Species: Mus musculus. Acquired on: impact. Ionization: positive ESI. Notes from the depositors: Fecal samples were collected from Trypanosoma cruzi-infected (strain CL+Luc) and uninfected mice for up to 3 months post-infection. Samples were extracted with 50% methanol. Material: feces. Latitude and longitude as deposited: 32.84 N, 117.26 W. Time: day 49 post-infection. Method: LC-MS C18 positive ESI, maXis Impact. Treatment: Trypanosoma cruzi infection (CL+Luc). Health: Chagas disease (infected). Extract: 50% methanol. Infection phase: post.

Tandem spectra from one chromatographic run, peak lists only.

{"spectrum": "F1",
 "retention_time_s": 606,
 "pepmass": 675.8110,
 "productMz": [99.0861, 117.0960, 175.1371, 377.2180, 380.2472, 389.2530, 403.2520, 409.2677, 432.2723, 435.2589, 447.2943, 467.3129, 505.3360, 548.3549, 563.3798, 621.4201, 653.4413, 653.7743, 654.1118, 673.7756, 673.9551, 674.2051],
 "RelativeIntensity": [192, 403, 324, 214, 207, 319, 240, 233, 186, 202, 354, 191, 275, 191, 196, 273, 331, 336, 215, 190, 700, 999]}

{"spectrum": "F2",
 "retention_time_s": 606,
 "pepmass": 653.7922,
 "productMz": [87.0498, 99.0855, 108.0911, 115.0803, 117.0960, 157.1257, 175.1367, 233.1779, 389.2551, 405.2492, 417.2654, 433.2773, 438.2901, 446.2890, 447.2947, 475.3058, 505.3379, 563.3783, 621.4180, 637.4136, 651.4321, 652.1937],
 "RelativeIntensity": [380, 363, 294, 455, 999, 375, 634, 328, 812, 294, 317, 331, 291, 328, 874, 427, 600, 553, 654, 289, 298, 359]}

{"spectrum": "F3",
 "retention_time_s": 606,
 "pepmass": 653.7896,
 "productMz": [108.0903, 115.0798, 117.0960, 157.1266, 175.1378, 233.1774, 313.2006, 389.2560, 405.2474, 409.2695, 417.2668, 438.2903, 446.2851, 447.2942, 463.2932, 475.3102, 504.3307, 505.3362, 563.3782, 621.4190, 637.4152, 651.4300],
 "RelativeIntensity": [418, 382, 999, 477, 738, 572, 389, 660, 401, 369, 555, 416, 370, 957, 530, 420, 416, 717, 863, 611, 385, 372]}

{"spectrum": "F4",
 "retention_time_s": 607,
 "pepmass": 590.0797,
 "productMz": [99.0857, 108.0904, 117.0951, 157.1263, 175.1370, 233.1777, 331.2115, 371.2443, 380.2467, 389.2544, 409.2714, 438.2900, 447.2956, 448.2941, 467.3103, 496.3352, 505.3350, 506.3373, 563.3754, 587.5499, 587.6425, 588.5538],
 "RelativeIntensity": [166, 223, 379, 157, 295, 158, 209, 237, 178, 583, 276, 155, 558, 181, 281, 209, 432, 180, 409, 999, 172, 377]}

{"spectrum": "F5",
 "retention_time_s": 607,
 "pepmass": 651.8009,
 "productMz": [99.0854, 108.0910, 117.0959, 133.0901, 157.1268, 175.1365, 233.1789, 388.2454, 389.2530, 405.2471, 417.2683, 446.2881, 447.2924, 475.3073, 505.3333, 563.3756, 621.4160, 637.4158, 648.4375, 648.7686, 649.1050, 649.4357],
 "RelativeIntensity": [409, 397, 999, 387, 549, 714, 460, 413, 722, 508, 552, 416, 952, 459, 816, 742, 715, 565, 491, 948, 574, 675]}

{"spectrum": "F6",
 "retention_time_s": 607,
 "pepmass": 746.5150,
 "productMz": [87.0500, 99.0858, 108.0900, 115.0801, 117.0958, 157.1276, 166.0942, 175.1359, 177.1174, 233.1765, 389.2491, 433.2766, 447.2922, 498.3121, 505.3331, 563.3731, 621.4197, 679.4637, 737.5031, 743.4955, 743.7448, 743.9870],
 "RelativeIntensity": [373, 525, 415, 503, 999, 458, 380, 923, 532, 459, 538, 388, 667, 402, 481, 405, 537, 381, 392, 366, 501, 365]}

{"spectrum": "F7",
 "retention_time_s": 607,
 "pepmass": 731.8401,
 "productMz": [87.0501, 89.0648, 99.0839, 115.0803, 117.0955, 133.0899, 157.1281, 175.1367, 233.1790, 405.2479, 410.2584, 417.2641, 447.2909, 453.2951, 468.3024, 490.3123, 504.3299, 535.3445, 651.4266, 677.4488, 695.4604, 709.4648],
 "RelativeIntensity": [718, 627, 629, 624, 818, 948, 848, 999, 479, 486, 519, 476, 553, 531, 541, 576, 500, 530, 549, 519, 696, 517]}

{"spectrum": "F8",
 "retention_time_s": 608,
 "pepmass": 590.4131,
 "productMz": [99.0858, 117.0966, 175.1366, 186.1284, 233.1785, 313.2011, 331.2122, 380.2452, 389.2541, 390.2574, 409.2693, 438.2921, 438.7897, 447.2961, 448.2967, 467.3124, 496.3284, 505.3358, 563.3775, 564.3828, 587.5496, 588.5516],
 "RelativeIntensity": [278, 550, 287, 252, 263, 484, 392, 326, 750, 220, 449, 300, 232, 996, 214, 306, 324, 999, 822, 215, 986, 493]}

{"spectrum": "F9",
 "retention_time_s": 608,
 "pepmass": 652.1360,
 "productMz": [117.0957, 157.1267, 175.1364, 233.1782, 380.2477, 388.2466, 389.2529, 405.2470, 409.2698, 417.2672, 438.2891, 446.2886, 447.2945, 463.2908, 475.3065, 505.3363, 521.3319, 563.3769, 579.3736, 621.4218, 637.4127, 649.1041],
 "RelativeIntensity": [805, 360, 739, 334, 332, 377, 753, 410, 367, 425, 462, 433, 999, 405, 434, 794, 334, 692, 376, 561, 523, 502]}

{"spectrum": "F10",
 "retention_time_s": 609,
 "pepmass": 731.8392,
 "productMz": [87.0495, 99.0845, 117.0950, 133.0897, 157.1265, 175.1367, 233.1761, 417.2622, 433.2791, 439.2830, 447.2881, 460.3029, 461.2915, 477.3022, 505.3275, 549.3633, 563.3774, 593.3839, 621.4141, 651.4287, 679.4516, 709.4672],
 "RelativeIntensity": [575, 711, 999, 740, 735, 704, 624, 400, 420, 473, 655, 529, 401, 492, 681, 437, 535, 434, 552, 420, 390, 452]}

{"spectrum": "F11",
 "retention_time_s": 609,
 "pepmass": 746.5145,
 "productMz": [87.0490, 99.0860, 117.0963, 133.0895, 157.1264, 175.1372, 331.2057, 389.2524, 411.2479, 447.2889, 469.2912, 498.3091, 505.3340, 527.3329, 563.3777, 621.4180, 679.4673, 737.5035, 738.5046, 741.4608, 743.4974, 743.7455],
 "RelativeIntensity": [359, 599, 999, 639, 461, 603, 364, 663, 478, 674, 538, 374, 772, 402, 722, 638, 544, 646, 357, 501, 378, 409]}

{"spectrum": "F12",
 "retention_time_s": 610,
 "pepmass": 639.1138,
 "productMz": [87.0498, 115.0798, 117.0957, 157.1280, 175.1364, 233.1779, 371.2450, 389.2531, 395.2559, 419.2632, 424.2747, 438.2881, 447.2958, 453.2961, 477.3049, 482.3158, 505.3345, 563.3766, 593.3891, 621.4199, 635.6689, 637.4319],
 "RelativeIntensity": [320, 347, 939, 427, 707, 347, 312, 714, 399, 508, 504, 349, 999, 453, 404, 436, 701, 632, 368, 615, 457, 526]}

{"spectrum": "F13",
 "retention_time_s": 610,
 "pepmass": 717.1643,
 "productMz": [87.0496, 99.0855, 108.0910, 115.0799, 117.0959, 133.0902, 157.1255, 175.1372, 233.1785, 389.2532, 417.2646, 433.2799, 446.2900, 447.2937, 453.2956, 468.3012, 505.3353, 535.3464, 637.4153, 651.4305, 695.4572, 709.4706],
 "RelativeIntensity": [426, 494, 475, 511, 999, 520, 604, 901, 425, 435, 465, 412, 526, 655, 497, 412, 562, 422, 428, 454, 497, 588]}

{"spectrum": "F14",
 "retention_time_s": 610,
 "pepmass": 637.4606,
 "productMz": [115.0806, 117.0955, 175.1380, 186.1285, 380.2496, 389.2525, 419.2631, 438.2904, 447.2951, 453.2943, 477.3052, 482.3151, 505.3346, 563.3776, 593.3915, 621.4189, 634.0944, 634.4293, 634.9164, 635.1678, 635.4213, 635.6675],
 "RelativeIntensity": [226, 431, 346, 220, 255, 453, 339, 246, 604, 262, 290, 238, 500, 401, 257, 407, 252, 347, 616, 999, 810, 427]}

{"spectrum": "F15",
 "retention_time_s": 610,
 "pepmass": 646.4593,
 "productMz": [99.0844, 117.0958, 133.0904, 175.1364, 233.1789, 347.2070, 371.2432, 380.2482, 388.2478, 389.2528, 405.2483, 409.2691, 417.2654, 438.2941, 446.2893, 447.2928, 463.2876, 475.3136, 504.3267, 505.3365, 563.3796, 621.4169],
 "RelativeIntensity": [390, 770, 298, 585, 343, 387, 296, 309, 330, 692, 356, 441, 472, 374, 530, 999, 357, 300, 310, 677, 392, 405]}

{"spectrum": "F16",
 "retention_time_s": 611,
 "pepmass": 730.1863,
 "productMz": [115.0800, 117.0958, 133.0902, 157.1263, 175.1377, 233.1765, 349.1851, 389.2518, 407.2288, 409.2677, 447.2883, 476.3001, 505.3315, 563.3672, 592.3824, 621.4138, 679.4617, 697.4305, 726.4821, 726.8168, 727.1507, 727.4860],
 "RelativeIntensity": [197, 430, 216, 237, 267, 168, 170, 274, 180, 198, 474, 223, 387, 313, 180, 330, 337, 172, 840, 999, 701, 425]}

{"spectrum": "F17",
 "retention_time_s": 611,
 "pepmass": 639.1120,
 "productMz": [117.0956, 175.1376, 313.2020, 361.2241, 366.2326, 371.2446, 389.2539, 395.2533, 409.2689, 419.2634, 424.2744, 438.2878, 447.2941, 453.2971, 477.3025, 482.3171, 505.3347, 535.3476, 563.3769, 593.3892, 621.4191, 637.4357],
 "RelativeIntensity": [621, 425, 355, 394, 328, 313, 687, 380, 372, 563, 364, 333, 999, 415, 434, 424, 809, 330, 538, 414, 678, 317]}

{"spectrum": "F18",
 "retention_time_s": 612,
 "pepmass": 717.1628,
 "productMz": [87.0494, 99.0851, 115.0802, 117.0953, 133.0904, 157.1260, 175.1378, 177.1169, 313.2040, 389.2549, 409.2674, 425.2665, 447.2950, 454.2876, 483.3064, 490.3160, 505.3354, 512.3309, 563.3747, 607.4013, 621.4205, 679.4634],
 "RelativeIntensity": [456, 631, 565, 999, 996, 522, 856, 547, 553, 683, 475, 568, 807, 725, 651, 460, 824, 592, 721, 473, 905, 695]}

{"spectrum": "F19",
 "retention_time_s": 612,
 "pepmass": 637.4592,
 "productMz": [117.0955, 157.1272, 175.1370, 361.2217, 380.2488, 389.2548, 395.2567, 409.2695, 419.2627, 424.2762, 447.2968, 453.2945, 477.3041, 505.3362, 535.3450, 563.3815, 593.3908, 621.4188, 634.9173, 635.1682, 635.4188, 635.6702],
 "RelativeIntensity": [534, 379, 411, 338, 313, 705, 315, 365, 476, 395, 786, 421, 525, 649, 323, 624, 405, 652, 610, 999, 778, 340]}

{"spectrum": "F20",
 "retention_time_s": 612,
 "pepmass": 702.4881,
 "productMz": [99.0849, 115.0798, 117.0950, 133.0910, 157.1273, 175.1367, 388.2436, 389.2541, 403.2463, 417.2649, 419.2646, 424.2724, 446.2851, 447.2944, 453.2942, 468.2995, 475.3106, 505.3363, 535.3473, 563.3785, 651.4303, 695.4555],
 "RelativeIntensity": [768, 563, 999, 534, 759, 697, 536, 455, 451, 493, 474, 453, 667, 748, 476, 466, 551, 500, 428, 424, 431, 507]}

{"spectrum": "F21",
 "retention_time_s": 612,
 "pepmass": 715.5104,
 "productMz": [99.0854, 115.0797, 117.0955, 133.0908, 157.1259, 175.1361, 389.2542, 409.2637, 433.2794, 438.2912, 447.2963, 483.3069, 505.3331, 512.3297, 563.3757, 621.4187, 679.4595, 711.4568, 711.8078, 712.1400, 712.4731, 712.8112],
 "RelativeIntensity": [242, 233, 567, 233, 260, 431, 349, 231, 227, 247, 440, 367, 341, 301, 330, 350, 362, 267, 839, 999, 960, 414]}

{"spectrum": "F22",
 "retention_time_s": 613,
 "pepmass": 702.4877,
 "productMz": [87.0498, 99.0864, 115.0800, 117.0960, 133.0900, 157.1266, 175.1371, 389.2527, 403.2554, 417.2645, 432.2725, 438.2893, 447.2957, 453.2970, 461.2944, 468.3037, 482.3168, 490.3178, 505.3337, 563.3760, 621.4183, 679.4647],
 "RelativeIntensity": [617, 626, 557, 999, 632, 707, 922, 605, 557, 490, 493, 525, 764, 492, 523, 609, 488, 611, 781, 640, 679, 698]}

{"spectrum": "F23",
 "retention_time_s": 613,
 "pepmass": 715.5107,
 "productMz": [117.0954, 133.0904, 157.1261, 175.1369, 233.1761, 389.2548, 396.2428, 421.2438, 425.2637, 447.2934, 454.2838, 483.3037, 505.3369, 512.3278, 563.3770, 621.4200, 679.4650, 711.4573, 711.8073, 712.1407, 712.4725, 712.8098],
 "RelativeIntensity": [355, 213, 215, 318, 233, 286, 200, 190, 192, 453, 242, 247, 321, 213, 263, 315, 296, 210, 813, 999, 848, 354]}

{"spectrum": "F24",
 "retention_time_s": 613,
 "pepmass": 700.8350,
 "productMz": [87.0490, 115.0794, 117.0959, 157.1269, 175.1363, 389.2533, 403.2514, 417.2680, 432.2755, 433.2776, 447.2956, 461.2911, 490.3163, 505.3358, 563.3727, 621.4195, 679.4590, 697.1299, 697.4661, 697.8001, 698.1353, 698.4659],
 "RelativeIntensity": [240, 278, 551, 330, 407, 315, 214, 212, 266, 210, 407, 264, 263, 398, 316, 286, 257, 397, 942, 999, 366, 389]}

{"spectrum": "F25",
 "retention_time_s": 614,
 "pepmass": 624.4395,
 "productMz": [99.0856, 108.0908, 115.0810, 117.0961, 157.1255, 175.1361, 313.2019, 373.2393, 375.2379, 389.2541, 433.2775, 438.2874, 447.2946, 460.3030, 489.3226, 505.3359, 540.0056, 549.3591, 563.3770, 621.4169, 622.0304, 622.4214],
 "RelativeIntensity": [134, 132, 123, 254, 145, 203, 140, 145, 146, 303, 138, 135, 366, 132, 169, 218, 120, 132, 241, 264, 999, 126]}

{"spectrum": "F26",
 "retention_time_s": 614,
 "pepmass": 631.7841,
 "productMz": [99.0865, 117.0951, 157.1272, 175.1371, 186.1285, 233.1774, 361.2235, 366.2325, 380.2465, 389.2520, 395.2557, 409.2700, 419.2646, 424.2739, 438.2888, 447.2944, 453.2968, 477.3036, 505.3350, 511.3340, 563.3759, 621.4167],
 "RelativeIntensity": [381, 893, 448, 713, 427, 448, 366, 359, 411, 760, 613, 447, 604, 718, 469, 999, 713, 632, 876, 452, 498, 429]}

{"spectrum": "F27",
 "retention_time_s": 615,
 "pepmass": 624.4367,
 "productMz": [108.0909, 117.0956, 175.1364, 233.1785, 313.2001, 375.2354, 389.2531, 402.2603, 409.2689, 431.2819, 433.2786, 438.2897, 447.2962, 460.3011, 467.3107, 491.3201, 505.3340, 549.3621, 563.3765, 607.4064, 621.4155, 622.0297],
 "RelativeIntensity": [174, 309, 189, 159, 145, 200, 353, 204, 162, 201, 234, 166, 418, 162, 159, 225, 357, 146, 225, 219, 319, 999]}

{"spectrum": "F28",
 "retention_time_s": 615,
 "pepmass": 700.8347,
 "productMz": [115.0801, 117.0958, 157.1260, 175.1362, 233.1768, 377.2154, 389.2532, 432.2722, 438.2888, 447.2928, 461.2899, 490.3137, 505.3343, 519.3365, 563.3743, 621.4190, 679.4604, 697.1335, 697.4640, 697.7998, 698.1333, 698.4657],
 "RelativeIntensity": [269, 359, 225, 413, 230, 260, 280, 233, 237, 427, 336, 300, 438, 225, 300, 347, 341, 636, 999, 771, 398, 264]}

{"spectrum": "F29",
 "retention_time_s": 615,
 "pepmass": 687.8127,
 "productMz": [99.0848, 117.0955, 157.1248, 175.1365, 389.2503, 391.2340, 409.2685, 438.2876, 439.2809, 447.2942, 453.2964, 468.3011, 497.3261, 505.3322, 526.3405, 563.3749, 621.4193, 679.4630, 684.9592, 685.2138, 685.4631, 685.7132],
 "RelativeIntensity": [395, 936, 435, 744, 536, 408, 430, 395, 462, 725, 400, 440, 407, 507, 382, 461, 463, 444, 913, 808, 999, 360]}

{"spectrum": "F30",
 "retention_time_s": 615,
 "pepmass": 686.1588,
 "productMz": [99.0846, 117.0957, 157.1266, 175.1369, 233.1794, 389.2508, 439.2811, 447.2913, 453.2961, 497.3251, 505.3369, 563.3765, 621.4191, 679.4602, 681.4392, 682.4490, 682.7008, 682.7906, 682.9515, 683.1252, 683.1936, 683.4591],
 "RelativeIntensity": [268, 633, 303, 536, 296, 409, 287, 599, 329, 257, 430, 333, 287, 334, 262, 477, 494, 796, 457, 999, 276, 789]}

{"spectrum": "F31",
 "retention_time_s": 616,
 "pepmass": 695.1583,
 "productMz": [99.0857, 117.0949, 157.1261, 175.1376, 389.2531, 403.2489, 409.2685, 432.2739, 435.2568, 438.2898, 447.2933, 490.3159, 505.3363, 519.3356, 563.3763, 621.4195, 638.7656, 639.0980, 672.7853, 673.1255, 679.4600, 693.4570],
 "RelativeIntensity": [524, 946, 495, 865, 812, 708, 501, 701, 563, 528, 943, 708, 879, 521, 493, 601, 999, 963, 656, 808, 709, 614]}

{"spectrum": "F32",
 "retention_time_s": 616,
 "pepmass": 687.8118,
 "productMz": [99.0851, 117.0962, 157.1263, 175.1371, 313.2034, 389.2544, 409.2690, 410.2599, 439.2807, 447.2935, 468.3004, 497.3249, 505.3362, 526.3448, 563.3765, 621.4167, 679.4578, 681.4391, 684.9652, 685.2133, 685.4631, 685.7146],
 "RelativeIntensity": [426, 999, 456, 501, 383, 579, 473, 575, 484, 764, 513, 466, 708, 560, 632, 613, 510, 460, 501, 632, 769, 427]}

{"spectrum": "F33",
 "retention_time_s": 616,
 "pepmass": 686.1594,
 "productMz": [99.0857, 115.0808, 117.0956, 157.1268, 175.1360, 233.1787, 389.2549, 410.2588, 433.2781, 439.2789, 447.2937, 468.3011, 497.3222, 505.3340, 563.3782, 621.4213, 679.4604, 682.4521, 682.7908, 682.9500, 683.1259, 683.4586],
 "RelativeIntensity": [392, 341, 803, 390, 581, 327, 450, 342, 313, 343, 640, 380, 421, 630, 575, 511, 650, 547, 999, 309, 931, 630]}

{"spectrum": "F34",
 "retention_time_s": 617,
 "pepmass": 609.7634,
 "productMz": [87.0492, 99.0861, 108.0917, 115.0809, 117.0953, 157.1263, 175.1366, 186.1283, 233.1773, 313.2012, 331.2100, 380.2498, 389.2528, 409.2682, 429.2856, 438.2924, 438.7946, 447.2943, 467.3112, 496.3305, 505.3356, 563.3789],
 "RelativeIntensity": [362, 376, 483, 418, 778, 439, 738, 315, 349, 458, 320, 474, 903, 532, 369, 565, 322, 985, 574, 332, 990, 999]}

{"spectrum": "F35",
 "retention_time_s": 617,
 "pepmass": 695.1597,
 "productMz": [99.0851, 117.0958, 157.1270, 175.1380, 374.2292, 377.2156, 380.2487, 389.2520, 409.2670, 432.2717, 447.2931, 461.2951, 490.3142, 505.3367, 563.3762, 621.4141, 672.7880, 673.1240, 673.4595, 679.4573, 692.7903, 693.4555],
 "RelativeIntensity": [375, 988, 523, 681, 432, 533, 447, 685, 457, 385, 908, 438, 471, 572, 489, 430, 792, 999, 638, 445, 494, 476]}

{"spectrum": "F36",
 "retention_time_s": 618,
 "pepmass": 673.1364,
 "productMz": [117.0959, 175.1363, 233.1776, 380.2479, 388.2432, 389.2529, 405.2472, 409.2702, 417.2672, 433.2784, 438.2908, 446.2873, 447.2936, 463.2896, 467.3122, 475.3079, 504.3275, 505.3343, 521.3275, 563.3766, 621.4213, 671.4401],
 "RelativeIntensity": [999, 742, 490, 438, 426, 708, 574, 434, 648, 423, 625, 527, 925, 516, 414, 420, 482, 815, 415, 816, 759, 943]}

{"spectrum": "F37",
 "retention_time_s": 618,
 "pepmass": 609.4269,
 "productMz": [99.0849, 108.0902, 115.0799, 117.0956, 157.1264, 175.1364, 233.1776, 313.2010, 331.2104, 371.2416, 380.2488, 389.2537, 409.2697, 438.2908, 438.7946, 447.2947, 448.2976, 467.3108, 496.3315, 505.3377, 525.8571, 563.3789],
 "RelativeIntensity": [192, 177, 236, 461, 300, 344, 258, 324, 280, 197, 331, 657, 463, 549, 220, 999, 227, 435, 328, 669, 183, 602]}

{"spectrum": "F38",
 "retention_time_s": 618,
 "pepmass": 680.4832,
 "productMz": [99.0851, 117.0958, 157.1265, 175.1376, 381.2392, 389.2522, 391.2325, 409.2705, 410.2600, 439.2796, 447.2939, 449.2758, 467.3129, 468.3012, 497.3218, 505.3354, 563.3800, 621.4197, 624.0886, 624.4228, 678.1130, 678.4482],
 "RelativeIntensity": [487, 999, 460, 705, 418, 840, 529, 449, 544, 509, 964, 492, 442, 614, 421, 747, 559, 513, 566, 498, 404, 440]}

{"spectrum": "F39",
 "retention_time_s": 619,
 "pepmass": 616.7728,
 "productMz": [117.0952, 175.1371, 313.2013, 373.2417, 375.2365, 380.2480, 389.2547, 402.2627, 409.2674, 431.2827, 431.7851, 433.2784, 438.2918, 447.2939, 460.3029, 467.3130, 489.3231, 491.3199, 505.3342, 518.3438, 549.3597, 563.3777],
 "RelativeIntensity": [870, 548, 416, 443, 512, 454, 806, 555, 588, 811, 404, 905, 550, 999, 427, 436, 526, 513, 614, 377, 334, 343]}

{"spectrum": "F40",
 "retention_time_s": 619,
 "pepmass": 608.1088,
 "productMz": [117.0955, 175.1377, 186.1284, 233.1787, 313.1984, 331.2112, 371.2415, 380.2482, 389.2533, 409.2708, 409.7737, 438.2906, 438.7930, 447.2945, 448.2983, 467.3089, 467.8131, 496.3310, 505.3377, 506.3424, 561.3596, 563.3760],
 "RelativeIntensity": [547, 313, 299, 240, 256, 349, 254, 374, 956, 382, 303, 489, 284, 999, 280, 358, 230, 314, 872, 205, 203, 563]}

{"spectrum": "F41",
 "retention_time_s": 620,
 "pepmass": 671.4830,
 "productMz": [99.0855, 117.0955, 175.1371, 388.2451, 389.2528, 405.2470, 409.2709, 417.2679, 438.2903, 446.2910, 447.2948, 463.2900, 467.3116, 475.3070, 504.3277, 505.3364, 521.3315, 563.3783, 621.4194, 637.4143, 668.1139, 668.4522],
 "RelativeIntensity": [403, 760, 573, 527, 706, 498, 364, 559, 373, 490, 999, 483, 432, 565, 438, 788, 383, 691, 617, 492, 422, 735]}

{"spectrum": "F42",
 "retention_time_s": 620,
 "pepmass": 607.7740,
 "productMz": [117.0962, 175.1372, 186.1285, 233.1782, 313.2009, 331.2113, 351.2283, 371.2425, 380.2486, 389.2527, 409.2695, 438.2901, 438.7929, 447.2953, 448.2997, 467.3124, 496.3320, 505.3351, 506.3416, 525.3528, 563.3763, 564.3832],
 "RelativeIntensity": [457, 311, 233, 215, 397, 279, 241, 317, 382, 904, 392, 535, 321, 999, 224, 419, 343, 822, 238, 219, 739, 288]}

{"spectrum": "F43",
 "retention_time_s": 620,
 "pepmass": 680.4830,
 "productMz": [117.0963, 175.1379, 381.2398, 389.2532, 391.2330, 409.2687, 410.2617, 438.2875, 439.2821, 447.2943, 467.3103, 468.3049, 497.3225, 505.3362, 563.3777, 621.4116, 624.0869, 624.4219, 658.1132, 658.4474, 658.7847, 678.4451],
 "RelativeIntensity": [999, 560, 566, 719, 396, 590, 533, 463, 570, 772, 454, 496, 651, 657, 619, 444, 403, 408, 958, 896, 717, 531]}

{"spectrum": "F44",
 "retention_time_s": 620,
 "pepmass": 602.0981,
 "productMz": [117.0960, 175.1366, 186.1283, 233.1780, 313.2012, 331.2126, 351.2294, 371.2417, 380.2487, 380.7505, 389.2534, 409.2695, 409.7738, 438.2919, 438.7920, 447.2933, 448.2968, 467.3118, 496.3325, 505.3362, 525.3545, 563.3798],
 "RelativeIntensity": [558, 380, 237, 248, 291, 263, 272, 330, 583, 235, 989, 666, 301, 741, 340, 999, 244, 543, 359, 619, 238, 344]}

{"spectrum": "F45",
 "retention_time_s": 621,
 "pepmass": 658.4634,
 "productMz": [99.0852, 117.0963, 157.1261, 175.1362, 233.1776, 313.2006, 389.2528, 395.2564, 409.2703, 419.2636, 424.2746, 438.2898, 447.2943, 453.2956, 467.3111, 477.3072, 505.3355, 511.3354, 563.3741, 593.3867, 621.4190, 651.4340],
 "RelativeIntensity": [417, 920, 400, 793, 554, 406, 675, 516, 590, 592, 487, 677, 999, 521, 457, 470, 673, 426, 631, 452, 778, 495]}

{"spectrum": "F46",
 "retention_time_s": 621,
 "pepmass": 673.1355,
 "productMz": [117.0957, 175.1370, 351.2270, 380.2492, 388.2446, 389.2524, 405.2456, 409.2697, 417.2664, 438.2904, 446.2870, 447.2939, 463.2879, 467.3101, 475.3078, 504.3294, 505.3343, 521.3334, 533.3490, 563.3772, 621.4204, 637.4123],
 "RelativeIntensity": [839, 500, 357, 445, 502, 868, 440, 532, 606, 562, 761, 999, 440, 402, 584, 550, 916, 420, 348, 707, 779, 464]}

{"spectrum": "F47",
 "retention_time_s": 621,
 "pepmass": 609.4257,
 "productMz": [117.0962, 157.1076, 175.1374, 233.1786, 313.2020, 331.2112, 351.2274, 371.2436, 380.2486, 389.2543, 409.2684, 409.7693, 438.2922, 447.2947, 448.2970, 467.3098, 496.3317, 505.3361, 506.3406, 525.3521, 563.3792, 564.3813],
 "RelativeIntensity": [400, 237, 323, 218, 377, 297, 222, 240, 435, 827, 574, 217, 546, 999, 259, 360, 395, 881, 235, 239, 868, 261]}

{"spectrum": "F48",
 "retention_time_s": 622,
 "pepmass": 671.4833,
 "productMz": [117.0953, 157.1265, 175.1376, 380.2487, 388.2444, 389.2526, 405.2484, 409.2693, 417.2652, 438.2904, 446.2869, 447.2939, 463.2892, 475.3081, 504.3284, 505.3360, 563.3778, 579.3730, 621.4198, 637.4135, 668.1146, 668.4416],
 "RelativeIntensity": [641, 387, 579, 379, 435, 784, 543, 501, 506, 476, 597, 999, 531, 701, 470, 816, 754, 399, 755, 446, 621, 517]}

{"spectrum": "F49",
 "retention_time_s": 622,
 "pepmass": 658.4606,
 "productMz": [117.0954, 175.1361, 186.1280, 361.2216, 380.2494, 389.2521, 395.2545, 409.2697, 419.2639, 424.2730, 438.2916, 447.2931, 453.2956, 467.3109, 477.3051, 482.3157, 505.3358, 511.3389, 563.3777, 593.3884, 621.4181, 651.4293],
 "RelativeIntensity": [965, 559, 452, 532, 546, 860, 559, 581, 633, 584, 511, 999, 614, 416, 513, 707, 859, 433, 814, 535, 832, 530]}

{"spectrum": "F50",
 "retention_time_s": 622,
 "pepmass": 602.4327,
 "productMz": [117.0958, 175.1368, 186.1275, 313.2018, 331.2112, 351.2283, 371.2406, 380.2477, 380.7505, 389.2534, 409.2692, 409.7725, 438.2914, 438.7936, 447.2947, 448.2970, 467.3122, 467.8155, 496.3313, 505.3370, 525.3516, 563.3770],
 "RelativeIntensity": [626, 400, 306, 406, 322, 421, 317, 596, 308, 872, 712, 363, 689, 328, 999, 305, 668, 360, 450, 638, 308, 468]}

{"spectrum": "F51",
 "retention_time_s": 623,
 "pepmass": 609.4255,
 "productMz": [117.0956, 175.1381, 313.2017, 331.2119, 351.2279, 371.2433, 380.2491, 389.2530, 409.2701, 409.7739, 438.2914, 438.7937, 447.2948, 448.2981, 467.3133, 467.8123, 496.3329, 505.3371, 506.3397, 525.3511, 563.3779, 564.3824],
 "RelativeIntensity": [404, 286, 267, 301, 241, 276, 420, 721, 421, 256, 507, 278, 999, 199, 450, 208, 220, 713, 204, 234, 723, 240]}

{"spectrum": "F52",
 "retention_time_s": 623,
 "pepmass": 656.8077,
 "productMz": [117.0959, 175.1368, 233.1777, 361.2232, 389.2542, 395.2544, 409.2701, 419.2627, 424.2756, 438.2907, 447.2935, 453.2952, 467.3130, 477.3063, 482.3175, 505.3368, 535.3463, 563.3786, 593.3893, 621.4181, 651.4312, 653.4370],
 "RelativeIntensity": [756, 511, 485, 456, 677, 470, 580, 635, 529, 486, 999, 663, 429, 482, 451, 897, 435, 671, 505, 642, 654, 413]}

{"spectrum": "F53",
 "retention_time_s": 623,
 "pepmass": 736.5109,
 "productMz": [99.0861, 117.0954, 133.0902, 157.1274, 175.1370, 177.1171, 186.1288, 313.2002, 389.2580, 409.2715, 410.2619, 425.2656, 447.2921, 454.2838, 461.2964, 483.3104, 505.3406, 512.3337, 541.3494, 563.3766, 621.4213, 679.4600],
 "RelativeIntensity": [770, 950, 591, 714, 701, 525, 504, 590, 620, 549, 461, 557, 999, 582, 476, 544, 539, 543, 545, 585, 663, 653]}

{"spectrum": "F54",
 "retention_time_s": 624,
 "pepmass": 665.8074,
 "productMz": [117.0962, 175.1371, 388.2465, 389.2516, 405.2465, 409.2708, 438.2900, 446.2882, 447.2950, 504.3291, 505.3383, 521.3350, 563.3757, 621.4183, 643.4416, 643.7743, 662.9493, 663.1985, 663.4492, 663.7014, 663.9515, 664.1982],
 "RelativeIntensity": [292, 229, 195, 205, 191, 237, 226, 213, 337, 150, 250, 159, 224, 179, 172, 187, 682, 999, 985, 412, 254, 203]}

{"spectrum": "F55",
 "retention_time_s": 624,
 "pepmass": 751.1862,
 "productMz": [99.0860, 117.0952, 157.1268, 175.1363, 349.1859, 389.2482, 407.2300, 409.2667, 418.2592, 438.2898, 447.2898, 476.2976, 496.8320, 505.3263, 534.3381, 534.8422, 563.3740, 621.4186, 621.9064, 679.4600, 680.4669, 737.4998],
 "RelativeIntensity": [621, 869, 333, 607, 396, 675, 418, 414, 343, 433, 940, 337, 317, 999, 541, 356, 758, 852, 325, 616, 340, 563]}

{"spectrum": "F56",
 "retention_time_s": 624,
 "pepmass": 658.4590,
 "productMz": [117.0955, 175.1371, 361.2230, 389.2534, 395.2542, 409.2701, 419.2641, 424.2750, 438.2904, 447.2944, 453.2968, 453.7975, 467.3098, 477.3052, 482.3170, 505.3385, 511.3365, 535.3472, 563.3766, 593.3881, 621.4201, 651.4305],
 "RelativeIntensity": [687, 555, 505, 870, 620, 714, 751, 681, 578, 999, 721, 524, 507, 568, 709, 964, 435, 433, 701, 590, 777, 654]}

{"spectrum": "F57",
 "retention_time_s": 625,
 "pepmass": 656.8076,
 "productMz": [117.0957, 175.1369, 361.2216, 389.2529, 395.2550, 409.2701, 419.2642, 424.2743, 438.2907, 447.2948, 453.2961, 467.3116, 477.3044, 482.3168, 505.3381, 511.3385, 535.3487, 563.3780, 593.3895, 621.4205, 651.4291, 653.4390],
 "RelativeIntensity": [826, 534, 445, 869, 492, 562, 752, 675, 652, 999, 532, 461, 465, 611, 691, 392, 457, 668, 464, 667, 792, 368]}

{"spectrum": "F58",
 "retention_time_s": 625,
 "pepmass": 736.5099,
 "productMz": [99.0849, 115.0805, 117.0966, 157.1258, 175.1366, 367.2230, 380.2457, 389.2517, 396.2450, 409.2706, 425.2656, 447.2947, 454.2850, 461.2952, 467.3095, 483.3075, 505.3356, 512.3296, 541.3474, 563.3784, 621.4190, 679.4622],
 "RelativeIntensity": [692, 548, 872, 644, 674, 547, 525, 778, 520, 477, 633, 923, 750, 469, 526, 652, 999, 656, 686, 832, 735, 755]}

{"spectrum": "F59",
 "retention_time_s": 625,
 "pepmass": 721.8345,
 "productMz": [115.0804, 117.0953, 157.1265, 175.1368, 233.1790, 389.2522, 409.2660, 419.2644, 424.2735, 431.2807, 432.2748, 433.2793, 447.2946, 461.2941, 475.3056, 490.3181, 505.3334, 549.3639, 563.3782, 621.4166, 679.4613, 709.4702],
 "RelativeIntensity": [502, 999, 762, 687, 511, 545, 483, 492, 557, 552, 684, 521, 789, 646, 509, 755, 561, 495, 658, 646, 774, 477]}

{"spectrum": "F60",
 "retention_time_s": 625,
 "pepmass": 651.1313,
 "productMz": [117.0956, 175.1371, 361.2250, 366.2361, 380.2490, 389.2543, 395.2548, 409.2686, 419.2624, 424.2739, 438.2905, 447.2940, 453.2961, 477.3050, 482.3194, 482.8166, 505.3350, 535.3474, 563.3761, 593.3841, 621.4244, 649.4280],
 "RelativeIntensity": [625, 508, 344, 337, 417, 553, 499, 491, 501, 560, 398, 728, 569, 491, 458, 348, 627, 325, 353, 334, 359, 999]}
